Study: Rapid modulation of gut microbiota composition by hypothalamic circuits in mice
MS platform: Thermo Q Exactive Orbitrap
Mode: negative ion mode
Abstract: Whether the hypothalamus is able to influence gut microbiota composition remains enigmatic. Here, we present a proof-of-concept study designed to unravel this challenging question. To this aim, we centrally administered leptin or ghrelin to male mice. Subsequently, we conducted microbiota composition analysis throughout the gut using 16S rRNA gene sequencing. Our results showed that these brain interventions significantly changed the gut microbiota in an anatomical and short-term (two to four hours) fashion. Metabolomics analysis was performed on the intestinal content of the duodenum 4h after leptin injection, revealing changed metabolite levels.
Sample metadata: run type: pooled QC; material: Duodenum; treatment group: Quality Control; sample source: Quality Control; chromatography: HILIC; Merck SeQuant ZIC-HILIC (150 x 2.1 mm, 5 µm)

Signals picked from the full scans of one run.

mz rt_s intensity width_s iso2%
193.0362 1438 3.6e4 39 -
396.8916 1438 3.4e4 22 -
375.2755 1438 3.1e4 55 -
90.9816 1441 4.2e5 19 -
246.8953 1441 4.5e4 55 -
115.0162 1441 4.1e4 106 -
68.9958 1444 3.6e5 13 -
90.9964 1444 1.6e5 32 -
126.9062 1444 6.2e4 32 -
127.9405 1444 3.3e4 22 -
82.9466 1447 6.0e4 80 -
158.0833 1447 3.1e4 26 -
182.9971 1450 8.8e4 58 -
91.0274 1454 4.4e5 39 -
211.9142 1454 1.3e5 263 -
229.0051 1454 6.5e4 16 -
113.0257 1454 5.9e4 100 -
96.9611 1454 5.2e4 35 -
130.0521 1457 4.9e4 67 -
270.9349 1457 4.5e4 19 -
245.9035 1457 3.3e4 61 -
91.0973 1457 3.1e4 29 -
90.9814 1460 4.2e5 13 -
90.9940 1460 1.6e5 22 -
91.0221 1460 1.0e5 26 -
142.9974 1460 4.0e4 48 -
210.9320 1460 3.1e4 19 -
394.8906 1463 3.5e4 29 -
90.9809 1473 4.2e5 26 -
91.0130 1473 1.9e5 51 -
124.0416 1473 3.5e4 19 -
68.9958 1476 3.8e5 29 -
165.0428 1476 3.7e4 112 -
130.9935 1479 5.1e4 212 -
242.8996 1479 4.1e4 32 -
139.0049 1479 3.2e4 26 -
62.9853 1479 3.2e4 16 -
228.9991 1483 1.2e5 26 -
182.9978 1483 1.0e5 42 -
146.9731 1483 6.5e4 29 -
91.9910 1483 5.6e4 77 -
316.9480 1483 4.7e4 67 -
118.9053 1483 4.7e4 48 -
214.8915 1483 4.1e4 32 -
123.0628 1483 4.1e4 61 -
175.9821 1483 3.4e4 32 -
135.9721 1483 3.1e4 23 -
162.8952 1483 2.6e4 26 -
343.8937 1486 7.0e4 26 -
96.9611 1486 6.0e4 71 -
114.9911 1486 4.7e4 39 -
299.9308 1486 3.3e4 26 -
134.0506 1486 2.8e4 23 -
163.0412 1486 2.7e4 13 -
316.8746 1489 3.2e4 19 -
117.9298 1489 2.9e4 32 -
188.9501 1492 5.2e4 148 -
195.0520 1492 4.4e4 26 -
225.9270 1495 7.9e4 81 -
244.9854 1495 3.3e4 36 -
332.8953 1499 4.2e4 42 -
140.0367 1499 3.4e4 48 -
286.9506 1499 3.2e4 22 -
91.0287 1502 2.6e5 16 -
92.0351 1505 9.4e4 765 -
157.9717 1505 4.3e4 45 -
303.2327 1505 3.8e4 68 -
182.9862 1508 2.7e5 32 -
194.0831 1508 2.7e4 26 -
90.9812 1511 4.1e5 58 -
91.0268 1511 2.8e5 19 -
235.9264 1511 2.2e5 16 -
299.9189 1511 8.2e4 19 -
187.0984 1511 5.2e4 61 -
325.8623 1511 5.0e4 115 -
183.8988 1511 3.5e4 19 -
240.9024 1515 1.7e5 80 -
239.9038 1515 1.5e5 208 -
92.0107 1515 9.6e4 87 -
244.8966 1515 4.2e4 145 -
666.1629 1515 4.0e4 29 -
159.0674 1515 3.8e4 36 -
139.0048 1515 3.7e4 29 -
189.8707 1515 3.6e4 36 -
183.0052 1515 3.5e4 16 -
138.0321 1515 3.5e4 74 -
128.8793 1515 3.5e4 35 -
187.9424 1515 3.4e4 19 -
270.9351 1515 3.4e4 65 -
90.9866 1518 6.1e4 77 -
142.9973 1518 4.5e4 144 -
125.0368 1518 4.2e4 52 -
245.9031 1518 3.3e4 23 -
312.9291 1521 3.6e4 36 -
197.8528 1524 1.5e5 100 -
117.9299 1524 4.9e4 90 -
118.9320 1524 4.1e4 39 -
197.9069 1524 3.2e4 26 -
157.0128 1528 2.3e5 353 -
172.9423 1528 4.4e4 65 -
115.0049 1528 3.2e4 16 -
224.9091 1531 1.7e5 286 -
182.9979 1531 1.3e5 42 -
213.9113 1531 7.7e4 160 -
265.8770 1531 7.5e4 225 -
199.8503 1531 6.8e4 87 -
90.9848 1531 6.0e4 93 -
193.0361 1531 5.1e4 23 -
132.0313 1531 4.3e4 42 -
68.9958 1534 4.5e5 48 -
195.8558 1534 1.0e5 90 -
137.0368 1534 4.8e4 100 -
90.9818 1537 3.5e5 51 -
91.0137 1537 9.9e4 19 -
146.9731 1537 7.3e4 64 -
159.9873 1537 4.9e4 164 -
62.9853 1537 4.0e4 61 -
218.8819 1537 3.0e4 42 -
168.8372 1541 1.1e5 64 -
157.9719 1541 3.9e4 23 -
91.0276 1544 3.8e5 42 -
144.0677 1544 4.7e4 29 -
142.0520 1544 4.6e4 54 -
184.9029 1544 3.0e4 51 -
144.0314 1547 4.8e4 45 -
187.9424 1550 4.3e4 32 -
127.9406 1550 3.5e4 26 -
194.9065 1550 2.3e4 29 -
187.0984 1553 3.7e4 42 -
196.9476 1553 3.3e4 29 -
255.9218 1557 4.7e4 192 -
159.9663 1557 4.1e4 74 -
170.8342 1560 1.5e5 122 -
187.8528 1560 7.5e4 55 -
101.0255 1560 4.8e4 45 -
247.9886 1560 3.8e4 42 -
159.0673 1560 3.4e4 45 -
132.9555 1563 3.4e4 38 -
125.8740 1563 2.9e4 29 -
209.9496 1566 9.5e4 173 -
172.8310 1566 9.0e4 51 -
183.0007 1566 6.1e4 26 -
154.9973 1566 4.8e4 35 -
184.8952 1566 3.8e4 35 -
144.9787 1566 3.3e4 38 -
178.9212 1566 3.1e4 58 -
245.9026 1569 3.6e4 19 -
363.8345 1569 2.6e4 26 -
91.0274 1573 4.5e5 48 -
118.9320 1573 3.3e4 29 -
90.9894 1576 1.0e5 42 -
192.8562 1576 3.5e4 45 -
666.1625 1576 3.2e4 38 -
186.8983 1579 4.8e5 247 -
296.8916 1579 3.6e4 29 -
164.0726 1579 3.1e4 48 -
213.9172 1582 9.7e4 90 -
92.0106 1582 8.2e4 13 -
194.9896 1582 2.8e4 25 -
91.0277 1585 3.6e5 25 -
217.9917 1585 3.3e4 19 -
194.0828 1585 2.9e4 32 -
182.9806 1589 1.6e5 90 -
187.8530 1589 7.7e4 35 -
84.9436 1589 4.7e4 228 -
159.9730 1592 1.1e5 369 -
163.9299 1592 5.0e4 189 -
182.9820 1595 2.0e5 70 -
91.9907 1595 7.2e4 54 -
90.0286 1595 4.8e4 38 -
229.9376 1595 3.1e4 35 -
214.9541 1598 5.0e4 179 -
303.2325 1598 4.0e4 64 -
144.0314 1598 3.1e4 13 -
313.9307 1601 6.1e4 64 -
232.9249 1601 4.9e4 61 -
153.0315 1601 3.5e4 32 -
316.8746 1604 4.6e4 77 -
130.0521 1604 4.5e4 80 -
149.9924 1604 4.4e4 19 -
182.9818 1608 3.1e5 45 -
91.0282 1608 3.0e5 26 -
213.8840 1608 2.0e5 225 -
452.3016 1608 6.2e4 83 -
103.0048 1608 6.0e4 26 -
149.9988 1608 4.4e4 42 -
184.9029 1608 4.2e4 70 -
164.8406 1608 4.1e4 22 -
219.0150 1608 3.2e4 26 -
286.9506 1611 5.0e4 109 -
262.8533 1611 4.3e4 125 -
266.9248 1611 4.2e4 38 -
272.9117 1611 3.6e4 35 -
210.9694 1611 3.5e4 38 -
135.0326 1614 4.5e5 276 -
228.9825 1614 1.3e5 19 -
146.9607 1614 9.0e4 45 -
122.9769 1614 2.9e4 42 -
90.9812 1617 3.6e5 54 -
236.9534 1617 7.9e4 112 -
